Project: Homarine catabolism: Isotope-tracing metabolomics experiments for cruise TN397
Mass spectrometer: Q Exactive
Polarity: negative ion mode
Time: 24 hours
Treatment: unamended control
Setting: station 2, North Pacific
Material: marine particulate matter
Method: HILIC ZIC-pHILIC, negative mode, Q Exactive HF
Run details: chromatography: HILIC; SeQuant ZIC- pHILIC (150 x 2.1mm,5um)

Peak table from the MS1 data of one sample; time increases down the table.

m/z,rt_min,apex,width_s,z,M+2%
115.0026,0.08,1.9e5,11,-,-
110.0236,0.09,5.1e5,4,-,-
127.0503,0.09,5.0e5,3,-,-
101.0233,0.09,4.8e5,5,-,-
175.0618,0.09,4.6e5,4,-,-
100.0393,0.09,4.6e5,4,-,-
120.0193,0.09,4.5e5,3,-,-
84.0192,0.09,4.1e5,5,-,-
126.0298,0.09,4.0e5,6,-,-
146.0351,0.09,4.0e5,3,-,-
101.0345,0.09,3.9e5,4,-,-
129.0296,0.09,3.8e5,3,-,-
161.0461,0.09,3.7e5,3,-,-
112.9982,0.09,3.7e5,6,-,-
160.0509,0.09,3.7e5,4,-,-
134.8936,0.09,3.5e5,3,-,-
135.0189,0.09,3.4e5,3,-,-
162.0665,0.09,3.4e5,5,-,-
85.0395,0.09,3.4e5,5,-,-
87.0188,0.09,3.3e5,5,-,-
133.0398,0.09,3.3e5,3,-,-
112.0393,0.09,3.3e5,4,-,-
88.0028,0.09,3.2e5,5,-,-
151.0505,0.09,3.2e5,3,-,-
178.0616,0.09,3.0e5,3,-,-
179.0568,0.09,2.9e5,3,-,-
135.0302,0.09,2.8e5,3,-,-
89.0133,0.09,2.8e5,7,-,-
117.0181,0.09,2.6e5,11,-,-
155.0454,0.09,2.6e5,4,-,-
138.0663,0.09,2.5e5,11,-,-
191.0569,0.09,2.5e5,3,-,-
116.0342,0.09,2.4e5,5,-,-
137.0459,0.09,2.4e5,4,-,-
135.0553,0.09,2.4e5,4,-,-
128.0343,0.09,2.4e5,4,-,-
187.0619,0.09,2.3e5,4,-,-
154.0614,0.09,2.3e5,4,-,-
99.0553,0.09,2.3e5,4,-,-
193.0726,0.09,2.2e5,4,-,-
173.0462,0.09,2.0e5,4,-,-
132.0194,0.09,1.8e5,3,-,-
89.0232,0.09,1.7e5,7,-,-
151.0616,0.09,1.7e5,3,-,-
202.0730,0.09,1.5e5,8,-,-
165.0409,0.09,1.4e5,7,-,-
205.0725,0.09,1.3e5,4,-,-
94.0399,0.09,1.2e5,4,-,-
159.0303,0.09,1.1e5,5,-,-
103.0390,0.09,1.0e5,5,-,-
108.0444,0.09,9.8e4,5,-,-
112.0505,0.09,9.7e4,4,-,-
115.0291,0.09,9.2e4,6,-,-
103.0138,0.09,8.8e4,4,-,-
88.9868,0.09,8.5e4,3,-,-
176.0571,0.09,7.9e4,5,-,-
61.0269,0.09,7.6e4,16,-,-
80.0242,0.09,6.8e4,9,-,-
129.0183,0.09,6.5e4,5,-,-
131.0440,0.09,5.5e4,9,-,-
150.0664,0.11,4.9e5,8,-,-
166.0614,0.11,4.7e5,3,-,-
67.0289,0.11,4.7e5,4,-,-
98.0349,0.11,4.1e5,7,-,-
112.0029,0.11,3.7e5,5,-,-
116.0243,0.11,3.6e5,4,-,-
97.0032,0.11,3.5e5,5,-,-
115.0138,0.11,3.2e5,7,-,-
189.0776,0.11,2.3e5,10,-,-
147.0303,0.11,2.2e5,4,-,-
104.0243,0.11,2.0e5,4,-,-
79.0290,0.11,1.8e5,4,-,-
115.0502,0.11,1.8e5,4,-,-
201.0777,0.11,1.5e5,4,-,-
188.0572,0.11,1.5e5,4,-,-
158.0352,0.11,1.5e5,4,-,-
174.0665,0.11,1.2e5,4,-,-
117.0447,0.11,1.2e5,4,-,-
112.0142,0.11,1.2e5,8,-,-
142.0401,0.11,1.1e5,5,-,-
61.0089,0.11,1.0e5,5,-,-
128.0092,0.11,9.6e4,6,-,-
200.0573,0.11,4.9e4,10,-,-
91.0209,0.14,2.9e5,40,-,-
183.0670,0.14,7.8e4,20,-,-
211.9462,0.14,7.3e4,9,-,-
196.0625,0.14,5.4e4,32,-,-
124.0869,0.16,3.4e5,10,-,-
198.0781,0.16,1.3e5,25,-,-
158.0715,0.17,7.2e4,18,-,-
213.0888,0.17,7.2e4,13,-,-
225.0891,0.17,6.5e4,9,-,-
228.0887,0.17,6.0e4,11,-,-
97.0508,0.17,3.8e4,8,-,-
110.0712,0.21,5.2e4,12,-,-
116.9334,0.21,5.1e4,14,-,-
98.9547,0.22,5.3e4,10,-,-
157.0113,0.22,4.8e4,8,-,-
210.0782,0.24,7.4e4,18,-,-
91.0389,0.24,6.5e4,64,-,-
246.0572,0.24,5.0e4,35,-,-
121.0590,0.24,5.0e4,7,-,-
96.0443,0.25,4.3e4,21,-,-
61.0171,0.27,4.3e5,8,-,-
171.1383,0.28,6.0e4,21,-,-
61.0042,0.30,1.1e5,6,-,-
134.0462,0.30,4.2e4,25,-,-
117.9276,0.30,3.9e4,20,-,-
135.0666,0.31,1.8e5,34,-,-
199.0734,0.31,6.8e4,20,-,-
248.7661,0.31,4.9e4,13,-,-
211.9119,0.33,4.9e4,8,-,-
61.0174,0.34,3.8e5,7,-,-
68.0242,0.36,5.1e4,8,-,-
211.0735,0.36,4.4e4,11,-,-
61.0269,0.38,8.5e4,18,-,-
146.0463,0.38,4.8e4,12,-,-
189.0890,0.38,4.7e4,8,-,-
176.0572,0.38,4.0e4,9,-,-
134.0588,0.41,7.6e4,27,-,-
134.0545,0.41,4.2e4,7,-,-
170.9962,0.44,8.2e4,17,-,-
61.0430,0.44,5.5e4,8,-,-
283.6375,0.44,4.6e4,9,-,-
311.1691,0.44,3.9e4,10,-,-
61.0018,0.47,3.0e5,4,-,-
150.0299,0.48,4.7e4,11,-,-
61.0364,0.50,5.2e4,7,-,-
176.0572,0.52,4.9e4,10,-,-
80.0106,0.55,4.5e4,20,-,-
94.0035,0.58,6.9e4,11,-,-
110.0712,0.58,6.5e4,16,-,-
149.0824,0.58,5.5e4,34,-,-
80.0242,0.58,5.5e4,14,-,-
85.0032,0.58,5.0e4,11,-,-
83.0433,0.58,4.6e4,13,-,-
178.0616,0.58,4.5e4,9,-,-
61.0271,0.59,9.7e4,25,-,-
213.0735,0.59,9.7e4,7,-,-
116.0343,0.59,4.3e4,7,-,-
158.0157,0.59,3.8e4,7,-,-
213.0890,0.62,7.6e4,6,-,-
125.0710,0.62,6.7e4,5,-,-
147.0303,0.62,5.7e4,13,-,-
176.0823,0.62,5.7e4,26,-,-
121.0590,0.62,5.4e4,19,-,-
211.0734,0.62,5.0e4,8,-,-
215.0093,0.62,4.9e4,30,-,-
169.0512,0.68,5.1e4,7,-,-
93.0276,0.73,4.8e4,33,-,-
126.0299,0.76,4.2e4,22,-,-
76.0028,0.77,9.2e4,19,-,-
249.1781,0.77,3.8e4,16,-,-
94.0035,0.79,6.0e4,14,-,-
176.0571,0.79,3.8e4,5,-,-
61.0174,0.80,4.8e5,18,-,-
63.9913,0.82,3.9e4,15,-,-
61.0367,0.85,8.6e4,24,-,-
99.0552,0.87,5.4e4,29,-,-
108.0556,0.88,2.1e5,65,-,-
61.0041,0.88,8.3e4,18,-,-
109.0508,0.88,8.2e4,14,-,-
146.0463,0.88,5.4e4,15,-,-
151.0392,0.88,4.2e4,11,-,-
248.7663,0.91,5.1e4,18,-,-
128.0091,0.91,5.0e4,22,-,-
283.6373,0.91,4.2e4,22,-,-
85.0031,0.91,4.2e4,11,-,-
238.1277,0.94,7.2e4,10,-,-
157.0113,0.94,5.5e4,24,-,-
202.0729,0.96,1.2e5,10,-,-
61.0269,0.96,1.1e5,36,-,-
158.0464,0.96,1.0e5,20,-,-
68.0242,0.96,9.7e4,14,-,-
121.0590,0.96,5.5e4,16,-,-
143.0353,0.96,5.1e4,7,-,-
211.9118,0.96,4.7e4,6,-,-
325.1848,0.96,4.4e4,6,-,-
147.0303,0.99,5.5e4,15,-,-
134.0587,0.99,5.4e4,23,-,-
211.0734,0.99,4.2e4,12,-,-
196.0625,1.02,6.0e4,9,-,-
80.0106,1.02,4.2e4,7,-,-
239.1128,1.04,4.6e4,62,-,-
96.0444,1.04,4.2e4,19,-,-
149.0540,1.05,4.6e4,12,-,-
179.0568,1.05,3.8e4,6,-,-
235.1212,1.07,1.0e5,8,-,-
211.9119,1.07,7.0e4,11,-,-
248.7662,1.07,6.6e4,11,-,-
222.9697,1.07,5.5e4,11,-,-
140.0456,1.08,7.8e4,32,-,-
80.0242,1.08,5.4e4,25,-,-
238.1276,1.10,5.0e4,46,-,-
149.0823,1.13,4.8e4,18,-,-
129.0295,1.13,4.1e4,10,-,-
213.0891,1.14,9.9e4,10,-,-
61.0047,1.14,9.2e4,29,-,-
134.0588,1.14,6.9e4,7,-,-
210.0783,1.14,6.3e4,26,-,-
